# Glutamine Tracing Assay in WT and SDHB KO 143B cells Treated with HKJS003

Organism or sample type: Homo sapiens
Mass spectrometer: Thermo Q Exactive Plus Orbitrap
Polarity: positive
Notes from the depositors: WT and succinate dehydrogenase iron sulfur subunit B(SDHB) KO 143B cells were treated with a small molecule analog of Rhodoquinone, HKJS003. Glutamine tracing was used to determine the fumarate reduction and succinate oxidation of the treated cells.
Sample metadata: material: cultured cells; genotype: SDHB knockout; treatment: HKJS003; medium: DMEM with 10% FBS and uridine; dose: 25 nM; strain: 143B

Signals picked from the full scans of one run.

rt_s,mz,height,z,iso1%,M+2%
316,203.103,1.0e5,-,-,-
316,216.058,9.7e4,-,-,-
316,147.078,5.4e4,-,-,-
316,146.027,4.6e4,-,-,-
316,130.164,4.6e4,-,-,-
316,74.099,4.5e4,-,-,-
316,286.090,3.7e4,-,-,-
316,138.066,3.1e4,-,-,-
316,163.112,2.9e4,-,-,-
316,393.298,2.8e4,-,-,-
316,132.166,2.8e4,-,-,-
316,133.064,2.7e4,-,-,-
316,295.152,2.5e4,-,-,-
317,210.114,3.9e5,-,-,-
317,229.095,7.3e4,-,-,-
317,186.076,5.2e4,-,-,-
317,424.363,3.3e4,-,-,-
317,126.128,2.8e4,-,-,-
317,147.055,2.7e4,-,-,-
319,132.056,7.0e4,-,-,-
319,105.074,6.3e4,-,-,-
319,253.056,5.9e4,-,-,-
319,267.135,5.7e4,-,-,-
319,109.102,4.4e4,-,-,-
319,138.091,4.3e4,-,-,-
319,387.154,4.3e4,-,-,-
319,198.112,3.3e4,-,-,-
319,344.089,2.9e4,-,-,-
320,262.165,4.7e5,1,13,-
320,94.066,2.5e5,-,-,-
320,146.060,1.0e5,-,-,-
320,105.045,9.1e4,-,-,-
320,136.112,3.8e4,-,-,-
320,238.108,3.6e4,-,-,-
320,322.107,3.0e4,-,-,-
320,326.183,2.5e4,-,-,-
322,192.066,5.0e5,1,16,-
322,148.097,3.3e5,-,-,-
322,136.076,2.0e5,-,-,-
322,154.084,1.9e5,-,-,-
322,370.234,1.4e5,-,-,-
322,231.074,1.0e5,-,-,-
322,236.124,8.8e4,-,-,-
322,201.087,5.6e4,-,-,-
322,258.109,5.2e4,-,-,-
322,174.076,5.0e4,-,-,-
322,774.636,4.8e4,-,-,-
322,515.413,4.5e4,-,-,-
322,502.410,4.3e4,-,-,-
322,174.149,4.0e4,-,-,-
322,125.038,3.9e4,-,-,-
323,144.102,3.7e5,-,-,-
323,107.967,1.6e5,-,-,-
323,175.087,1.4e5,-,-,-
323,253.130,1.2e5,-,-,-
323,192.090,1.0e5,-,-,-
323,732.553,7.0e4,1,62,-
323,125.091,6.7e4,-,-,-
323,155.118,5.8e4,-,-,-
323,103.087,5.5e4,-,-,-
323,200.128,4.4e4,-,-,-
323,155.081,4.4e4,-,-,-
323,398.174,4.3e4,-,-,-
323,420.332,4.3e4,-,-,-
323,383.218,4.0e4,-,-,-
324,222.116,1.9e5,-,-,-
324,210.079,1.5e5,-,-,-
324,746.605,1.3e5,-,-,-
324,253.156,1.0e5,-,-,-
324,319.116,8.9e4,-,-,-
324,133.093,8.3e4,-,-,-
324,106.053,8.2e4,-,-,-
324,326.192,7.9e4,-,-,-
324,271.072,7.6e4,-,-,-
324,319.055,6.8e4,-,-,-
324,209.069,6.4e4,-,-,-
324,512.416,6.0e4,-,-,-
324,245.150,5.3e4,-,-,-
324,212.118,4.3e4,-,-,-
324,246.145,4.3e4,-,-,-
324,772.621,4.1e4,-,-,-
324,217.118,3.9e4,-,-,-
324,734.568,3.5e4,-,-,-
326,83.061,5.5e5,-,-,-
326,203.082,4.4e5,1,15,-
326,760.585,2.4e5,-,-,-
326,786.601,1.6e5,1,61,-
326,177.063,1.3e5,-,-,-
326,335.106,1.2e5,-,-,-
326,329.142,9.6e4,-,-,-
326,341.098,6.4e4,-,-,-
326,148.993,6.1e4,-,-,-
326,86.089,6.0e4,-,-,-
326,130.065,5.9e4,-,-,-
326,163.087,5.6e4,-,-,-
326,200.165,4.9e4,-,-,-
326,483.408,4.9e4,-,-,-
326,703.575,4.8e4,-,-,-
326,330.139,4.6e4,-,-,-
326,135.106,4.2e4,-,-,-
